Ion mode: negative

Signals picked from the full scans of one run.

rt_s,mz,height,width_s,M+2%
703,506.260,8.1e0,7,-
704,174.876,1.6e1,6,-
705,134.990,1.1e1,7,-
705,113.928,1.0e1,4,-
706,206.976,2.1e1,9,-
706,103.924,1.3e1,6,-
706,110.949,6.1e0,5,-
706,175.874,6.1e0,6,-
707,102.952,3.2e1,26,-
707,653.379,1.6e1,7,-
707,200.860,1.8e1,6,-
707,485.290,1.5e1,13,-
707,118.996,1.1e1,10,-
708,128.934,7.4e0,6,-
708,189.861,7.1e0,8,-
709,174.875,1.8e1,3,-
709,199.858,2.9e1,9,-
709,297.153,2.2e1,6,-
709,654.380,1.1e1,6,-
709,685.482,1.0e1,5,-
710,162.990,1.5e1,5,-
710,218.868,1.0e1,6,-
710,188.866,6.1e0,7,-
710,217.866,1.2e1,8,-
710,135.903,7.1e0,3,-
711,137.013,3.3e1,28,-
711,134.895,2.0e1,4,-
711,653.387,1.8e1,4,-
711,103.923,1.3e1,8,-
712,112.990,1.2e1,9,-
712,198.874,9.1e0,5,-
713,265.155,4.7e1,9,-
713,273.801,8.1e0,6,-
713,134.900,2.0e1,8,-
714,136.894,9.5e0,6,-
714,127.932,8.1e0,4,-
714,134.992,1.4e1,6,-
714,187.853,6.1e0,6,-
715,311.167,1.9e1,4,-
716,134.895,2.6e1,5,-
716,162.983,1.1e1,4,-
717,135.902,6.1e0,6,-
718,217.860,9.1e0,2,-
719,791.496,1.1e1,2,-
719,190.934,6.7e0,7,-
719,199.856,3.0e1,8,-
719,162.987,1.3e1,5,-
720,206.972,2.2e1,4,-
720,114.938,2.0e1,5,-
720,112.992,1.4e1,3,-
721,118.929,1.5e1,8,-
722,819.461,1.9e1,4,-
722,145.931,1.8e1,3,-
722,297.147,8.1e0,6,-
722,103.921,1.0e1,4,-
723,485.287,2.2e1,7,-
723,174.868,1.8e1,7,-
723,189.856,8.0e0,3,-
723,129.934,6.1e0,5,-
724,141.926,7.1e0,2,-
724,145.937,1.2e1,5,-
725,102.951,3.6e1,11,-
725,270.874,9.1e0,4,-
725,206.976,1.8e1,3,-
725,126.934,7.1e0,4,-
726,297.251,6.1e0,4,-
726,174.878,1.4e1,6,-
727,173.882,1.4e1,5,-
727,187.856,1.0e1,3,-
727,200.862,1.0e1,4,-
727,197.865,6.0e0,8,-
729,819.452,1.3e1,4,-
729,206.977,1.7e1,5,-
729,134.989,1.0e1,8,-
729,127.934,6.1e0,6,-
730,101.937,1.5e1,5,-
730,118.995,9.3e0,9,-
730,145.930,1.2e1,3,-
730,126.930,9.0e0,4,-
731,199.859,2.5e1,5,-
731,485.293,2.2e1,8,-
732,174.873,1.9e1,7,-
732,178.980,1.1e1,5,-
733,261.857,6.1e0,6,-
733,146.935,1.4e1,5,-
733,190.926,9.9e0,3,-
734,125.933,3.9e1,17,-
734,173.881,1.3e1,4,-
735,102.948,3.4e1,5,-
735,114.939,2.4e1,12,-
735,154.941,7.1e0,16,-
736,311.176,3.1e1,5,-
736,103.924,1.2e1,12,-
736,187.985,7.1e0,3,-
737,206.975,2.0e1,8,-
737,128.934,7.1e0,3,-
738,113.929,1.3e1,11,-
738,795.521,6.1e0,5,-
738,101.938,1.2e1,4,-
738,216.859,1.1e1,4,-
